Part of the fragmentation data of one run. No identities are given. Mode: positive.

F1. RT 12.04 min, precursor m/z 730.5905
strong (>30%): 173.153 337.105 418.293 419.298 727.472
medium (5-30%): 99.083 115.113 117.086 133.085 133.094 147.117 228.127 231.199 233.175 286.258 319.040 331.259 335.209 338.113 388.283 413.339 414.337 415.352 535.396 727.438 727.980 728.492 729.003

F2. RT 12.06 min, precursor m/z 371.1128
strong (>30%): 268.971 283.027 285.013 299.059 369.277
medium (5-30%): 95.088 137.098 148.040 149.044 151.020 162.062 167.049 167.091 169.052 175.148 187.148 197.185 230.002 252.149 269.979 280.128 281.050 282.055 283.119 287.007 313.234 335.303 368.427

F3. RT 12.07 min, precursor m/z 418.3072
strong (>30%): 306.168 336.226 381.286 382.286 416.268
medium (5-30%): 96.090 98.104 135.080 135.114 150.066 150.086 155.071 163.080 180.115 211.136 241.158 245.074 249.183 291.180 292.179 299.086 304.151 307.164 331.238 349.105 350.285 363.257 415.309

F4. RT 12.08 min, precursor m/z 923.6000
strong (>30%): 863.551 921.555
medium (5-30%): 133.087 193.060 219.212 226.052 355.059 404.737 463.426 743.505 744.509 745.531 756.534 801.512 802.522 803.520 861.532 862.531 864.571 865.490 865.567 906.882 919.523 919.599 920.543 920.675 922.014
weak (<5%): 195.098

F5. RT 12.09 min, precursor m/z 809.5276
strong (>30%): 747.461 748.478 749.474 750.485 807.491
medium (5-30%): 109.105 133.097 167.086 335.154 337.103 353.287 365.138 383.267 488.424 509.394 567.402 569.427 629.448 630.442 687.433 688.451 689.455 690.447 707.669 751.489 805.468 806.461 807.573

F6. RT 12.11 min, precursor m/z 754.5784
strong (>30%): 173.153 231.197 233.172 751.506 752.502
medium (5-30%): 115.111 117.090 159.139 174.158 175.129 185.134 191.163 214.156 232.200 243.173 249.204 289.235 291.212 307.252 337.100 347.276 371.236 429.281 445.311 561.400 631.460 691.446 693.433

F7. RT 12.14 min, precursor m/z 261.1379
strong (>30%): 109.012 125.097 134.089 150.072 154.982 164.112 202.094 224.065 227.067 259.192

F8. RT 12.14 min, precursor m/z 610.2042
strong (>30%): 167.055 239.092 285.007 299.063 355.071 356.071 549.381
medium (5-30%): 225.045 241.097 268.990 269.983 281.058 286.009 287.008 300.062 303.018 357.073 373.079 400.986 418.998 429.331 487.337 489.371 548.360 550.366 550.404 607.395 608.412

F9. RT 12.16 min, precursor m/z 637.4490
strong (>30%): 455.357 515.371 517.385 575.390 577.406 578.414 635.408
medium (5-30%): 113.135 117.068 135.117 163.150 175.112 191.174 229.051 251.191 311.291 337.102 457.370 458.376 464.255 516.362 519.394 569.300 576.386 579.407 634.148 634.452 635.342

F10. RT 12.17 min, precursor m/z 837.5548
strong (>30%): 715.466 717.485 775.490 777.514 835.517
medium (5-30%): 135.113 149.128 175.110 235.209 247.204 261.267 299.064 455.174 596.456 597.440 654.441 655.452 656.451 657.469 658.468 713.466 714.471 718.506 773.494 778.511 779.510 833.508 834.502

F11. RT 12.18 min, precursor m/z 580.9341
strong (>30%): 117.093 175.131 233.173 389.251 447.294 505.336 521.389
medium (5-30%): 115.075 186.126 223.139 291.211 311.117 313.199 331.212 335.195 367.220 367.273 371.241 390.252 409.270 410.268 448.286 497.363 506.330 519.367 564.390 578.426 579.393

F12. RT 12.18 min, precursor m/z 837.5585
strong (>30%): 777.512 835.517
medium (5-30%): 109.099 113.070 117.089 135.108 147.116 231.206 247.053 337.103 422.207 456.441 515.431 655.454 657.480 658.467 715.489 716.474 717.494 718.483 775.500 776.507 777.391 778.516 779.521 834.474 834.525 835.639

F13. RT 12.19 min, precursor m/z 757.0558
strong (>30%): 115.112 173.154 174.156 214.154 231.195 243.176 289.236
medium (5-30%): 117.093 185.135 232.207 291.213 331.241 371.240 427.313 429.283 441.362 445.303 487.330 543.388 617.420 619.449 621.450 753.506 754.046 754.543 755.053 755.428 755.522

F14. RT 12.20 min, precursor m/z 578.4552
strong (>30%): 117.089 175.132 233.178 389.249 447.289 575.417 576.419
medium (5-30%): 99.074 108.085 115.077 157.100 204.153 234.193 255.160 291.216 310.305 313.196 317.179 331.214 367.224 390.252 448.296 505.334 506.332 517.389 521.353 545.366 563.376

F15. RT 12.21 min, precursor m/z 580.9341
strong (>30%): 117.091 175.133 233.175 389.248 447.295 505.330 563.375
medium (5-30%): 186.120 255.161 291.218 307.202 313.198 325.211 331.208 367.224 371.238 387.243 423.280 429.283 497.361 506.340 521.335 521.375 522.396 545.369 561.357 579.345 579.387

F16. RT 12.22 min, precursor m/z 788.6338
strong (>30%): 115.111 117.093 173.155 231.196 260.237 588.541
medium (5-30%): 124.117 174.156 243.212 289.232 290.236 296.258 328.312 349.259 424.370 425.380 435.298 570.518 571.529 589.540 606.541 607.549 609.563 669.444 729.460 750.586 757.015 786.516

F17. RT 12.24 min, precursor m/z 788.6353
strong (>30%): 115.112 173.154 231.194 260.236 588.530
medium (5-30%): 109.101 117.091 131.086 174.159 175.133 233.177 243.218 278.246 328.333 337.103 424.380 425.409 444.260 570.521 589.536 606.543 607.544 730.470 731.467 756.527 757.047 785.480 786.592

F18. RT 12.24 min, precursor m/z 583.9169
strong (>30%): 117.093 175.134 331.211 371.238 389.249 447.292 505.339 563.378 581.363
medium (5-30%): 186.121 223.137 233.179 255.156 273.172 311.115 313.198 332.209 337.107 387.241 390.253 409.267 445.278 448.296 503.319 521.383 522.399 564.377 582.359

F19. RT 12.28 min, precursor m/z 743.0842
strong (>30%): 115.112 173.154
medium (5-30%): 117.091 174.155 175.132 231.195 233.173 234.178 243.172 247.190 269.250 289.236 291.212 292.220 337.101 371.238 405.323 427.384 429.288 429.405 461.837 487.319 728.555 739.469 740.523 741.432 741.481 741.534

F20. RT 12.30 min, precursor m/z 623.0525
strong (>30%): 477.987 540.005 558.020
medium (5-30%): 125.991 267.941 269.940 274.934 287.950 289.944 331.955 333.952 349.963 371.964 393.972 413.977 415.974 416.968 455.987 457.985 475.996 478.993 539.953 541.010 559.018 602.023 620.440 621.355 621.442

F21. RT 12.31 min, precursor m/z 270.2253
strong (>30%): 168.103 225.159
medium (5-30%): 126.092 140.106 167.073 167.119 169.083 169.122 179.118 207.147 224.127 226.158
weak (<5%): 98.059 112.077 135.074 142.062 155.075 180.130 192.100 196.135 211.008 224.098 227.160 230.139

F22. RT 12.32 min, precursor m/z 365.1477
strong (>30%): 243.098
medium (5-30%): 95.086 97.103 111.119 121.062 121.097 124.115 129.092 136.097 137.102 179.077 229.194 233.124 237.113 244.101 249.094 265.140 268.973 277.181 278.145 295.157 299.130 313.233 345.221 363.214

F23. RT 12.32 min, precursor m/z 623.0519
strong (>30%): 455.989 540.006 558.017
medium (5-30%): 125.992 247.936 287.945 289.945 290.925 311.947 331.956 351.960 391.967 393.972 395.965 413.976 415.972 457.970 475.993 477.993 541.012 621.365 621.455
weak (<5%): 269.936 353.951 478.974

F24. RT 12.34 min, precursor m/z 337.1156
strong (>30%): 224.126
medium (5-30%): 95.090 97.065 153.086 168.023 168.051 181.084 195.084 211.135 225.137 229.017 231.128 266.160 277.182 292.178 302.176 303.232 310.312 335.145 335.177 335.216

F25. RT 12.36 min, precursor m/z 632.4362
strong (>30%): 209.080 211.096 520.291 572.386 630.402
medium (5-30%): 133.088 181.084 195.098 212.101 223.066 234.148 244.135 249.112 251.090 271.116 303.020 308.145 309.155 357.067 357.352 413.285 460.260 516.330 573.386 574.405 575.393 576.388 629.414

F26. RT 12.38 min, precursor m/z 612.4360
strong (>30%): 117.091 133.085 144.079 166.089 177.113 188.101 210.116 221.138 333.189 355.070 377.214 609.410 610.404
medium (5-30%): 137.058 157.100 175.097 197.226 217.104 233.170 283.176 285.279 308.155 312.148 329.303 331.180 413.295 447.297 549.373

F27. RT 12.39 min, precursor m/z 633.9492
strong (>30%): 632.414
medium (5-30%): 133.082 166.093 177.114 188.099 209.079 210.114 211.096 221.135 239.144 251.090 308.145 333.189 377.208 520.286 572.389 575.397 631.419
weak (<5%): 146.094 175.089 283.173 309.186 329.302 399.272 576.383 577.402 630.408 631.492

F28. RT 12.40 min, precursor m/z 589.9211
strong (>30%): 133.086 166.091 177.112 587.545
medium (5-30%): 102.068 144.075 175.097 188.101 210.115 221.138 267.116 283.174 289.162 309.187 329.308 333.186 349.179 377.217 419.216 421.240 443.299 457.319 526.292 531.375 587.448 587.491

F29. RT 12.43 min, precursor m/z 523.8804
strong (>30%): 133.086 177.111 333.183 377.218 521.347
medium (5-30%): 102.070 134.084 135.105 188.107 221.141 239.153 283.178 285.276 289.164 375.190 421.235 422.237 427.310 457.314 463.340 465.332 487.335 521.278 522.345

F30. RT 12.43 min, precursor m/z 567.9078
strong (>30%): 133.085 177.111 282.279 289.160
medium (5-30%): 95.087 134.086 144.080 166.091 188.106 203.129 210.120 221.142 239.148 264.267 266.167 283.180 299.305 310.308 311.312 327.339 333.190 375.202 377.216 417.356 457.303 531.322 565.381 566.374

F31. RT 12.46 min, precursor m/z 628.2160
strong (>30%): 223.063 225.043 285.010 299.061 355.070 356.070 359.029
medium (5-30%): 167.055 224.065 226.046 266.999 268.981 281.049 286.012 300.062 301.060 303.019 341.017 357.069 360.030 361.028 371.102 372.101 373.080 429.088
weak (<5%): 227.021 374.078 430.087

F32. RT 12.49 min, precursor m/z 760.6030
strong (>30%): 133.087 177.110 285.277 743.552 757.031 757.530
medium (5-30%): 117.090 134.085 197.228 239.146 241.252 299.060 309.191 327.203 329.305 353.215 365.137 377.208 691.515 703.444 744.554 756.447 756.529 757.340 758.019 758.488 758.599 759.038

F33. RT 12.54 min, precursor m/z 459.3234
strong (>30%): 457.349

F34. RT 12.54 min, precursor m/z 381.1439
strong (>30%): 112.076 180.106 234.113 291.168 336.223
medium (5-30%): 116.079 121.058 122.065 159.104 184.128 208.091 211.140 219.150 225.151 232.081 232.107 235.121 237.115 251.105 263.139 279.166 292.168 303.162 307.117 336.143 337.224 379.193 379.218

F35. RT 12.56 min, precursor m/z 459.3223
strong (>30%): 457.350

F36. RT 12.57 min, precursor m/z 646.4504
strong (>30%): 262.144 280.155 474.285 586.409 587.413 644.416
medium (5-30%): 205.048 207.137 216.137 234.145 235.131 244.132 253.148 278.138 281.154 283.264 298.166 309.277 337.104 362.156 414.265 475.287 526.399 532.275 534.307 584.395 588.407 643.468

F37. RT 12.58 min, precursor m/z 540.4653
strong (>30%): 282.279 283.281
medium (5-30%): 191.105 240.123 254.245 258.134 281.293 299.304 370.255 482.384 538.341 538.849
weak (<5%): 156.067 163.112 181.123 192.144 208.133 222.111 225.224 237.114 255.245 264.119 272.147 282.224 284.287 300.307 537.400 537.528

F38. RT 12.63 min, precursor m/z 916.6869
strong (>30%): 309.279
medium (5-30%): 133.087 310.281 353.311
weak (<5%): 177.110 283.271 291.269 311.285 335.299 441.358 899.639

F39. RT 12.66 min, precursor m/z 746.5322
strong (>30%): 265.139 309.278 310.284 311.286 321.194 337.107 551.369 629.430 632.423 663.472 664.487 685.471 686.445 686.480 687.431 744.354 744.516
medium (5-30%): 102.128 185.133 277.147 312.288 433.333 443.362 479.259 574.347 690.452 743.506 744.972

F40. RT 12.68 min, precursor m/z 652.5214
strong (>30%): 309.279 337.103
medium (5-30%): 310.283 338.107
weak (<5%): 121.099 133.087 177.109 265.104 283.261 311.288 335.293 650.447

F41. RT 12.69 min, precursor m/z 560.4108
strong (>30%): 190.122 236.128 254.138 309.280 388.246 448.267 500.374 501.371
medium (5-30%): 163.111 208.133 218.116 234.114 237.135 252.123 255.145 276.118 303.156 304.157 305.172 336.140 386.231 389.252 446.258 449.271 498.354 499.369 502.374 558.372

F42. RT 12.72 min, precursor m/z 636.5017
strong (>30%): 117.091 175.131 233.175 283.264 313.201 389.252 447.294 505.330 621.419
medium (5-30%): 108.085 115.076 133.087 137.106 157.121 186.126 255.151 291.215 309.222 331.203 425.306 429.282 445.270 448.300 487.321 503.315 619.401 633.396 634.417

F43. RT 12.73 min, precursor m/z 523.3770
strong (>30%): 211.094 262.252 267.115 268.119 309.279 310.284 313.274
medium (5-30%): 112.123 122.097 151.110 181.072 233.130 236.135 245.135 268.267 270.992 271.200 284.237 325.265 352.152 407.315 427.283 463.340 465.293 479.179 488.333 521.328 521.402

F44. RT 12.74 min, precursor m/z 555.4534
strong (>30%): 236.128 254.139
medium (5-30%): 162.128 163.113 181.121 190.125 197.077 208.134 209.119 218.119 234.114 237.133 252.117 253.125 391.284 517.316 553.397
weak (<5%): 121.101 134.107 182.122 198.107 206.121 222.040 371.231 443.295 495.372 552.373 552.643

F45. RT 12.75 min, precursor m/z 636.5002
strong (>30%): 117.091 175.133 233.175 291.215 335.196 363.260 389.250 441.293 447.293 448.294 505.336 563.380
medium (5-30%): 115.076 157.120 173.117 186.122 215.145 234.175 251.184 283.264 313.200 331.204 335.256 371.242 423.287 465.331 621.412 634.417

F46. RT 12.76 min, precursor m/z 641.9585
strong (>30%): 117.092 233.175 281.138 313.199 389.252 390.253 447.292 477.317 505.341 563.369
medium (5-30%): 99.083 118.096 157.124 175.135 186.124 291.219 331.206 371.245 429.291 448.293 478.319 487.318 561.369 564.384 619.408 621.425 622.419 640.413

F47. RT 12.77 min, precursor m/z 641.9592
strong (>30%): 117.091 175.136 281.139 331.204 389.251 447.296 448.297 478.328 505.334 506.333 563.375 621.423
medium (5-30%): 157.119 186.125 215.144 233.180 313.196 317.186 335.191 387.235 390.258 429.286 449.292 477.319 503.319 561.359 603.407 622.420

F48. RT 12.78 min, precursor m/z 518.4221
strong (>30%): 125.097 189.112 227.127 245.139 313.271 314.278 483.367
medium (5-30%): 97.105 107.086 109.101 111.083 143.107 153.094 171.103 172.103 179.112 190.112 221.121 228.133 247.140 256.258 309.273 340.314 481.374 484.372 515.357 515.393 516.391

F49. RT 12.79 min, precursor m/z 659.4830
strong (>30%): 223.146 333.139 353.205 545.340 547.334 599.442 600.439 657.464
medium (5-30%): 133.083 133.098 137.093 224.153 225.152 269.142 269.163 283.264 335.201 335.272 337.104 403.241 417.271 465.329 466.333 487.311 548.343 577.447 578.441 657.587

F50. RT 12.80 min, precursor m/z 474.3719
strong (>30%): 153.054 362.226 363.242 471.363
medium (5-30%): 113.063 123.088 149.096 155.068 165.083 171.065 171.116 197.082 203.103 217.089 233.090 243.193 250.104 258.824 267.163 270.228 313.278 314.267 337.116 363.285 408.316 432.214 471.249 472.369

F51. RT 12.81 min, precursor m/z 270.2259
strong (>30%): 168.102 225.160
medium (5-30%): 126.091 140.107 150.090 167.118 169.085 179.112 207.147 208.152 224.125 226.146
weak (<5%): 97.060 98.062 128.107 141.093 141.115 169.111 170.095 178.118 182.132 208.126 222.100 223.143 225.120 226.251 227.143 231.127

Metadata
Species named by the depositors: Colostethus panamansis
MS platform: maXis
Extract: ethyl acetate
Setting: ventral skin
Medium: R2A broth
Data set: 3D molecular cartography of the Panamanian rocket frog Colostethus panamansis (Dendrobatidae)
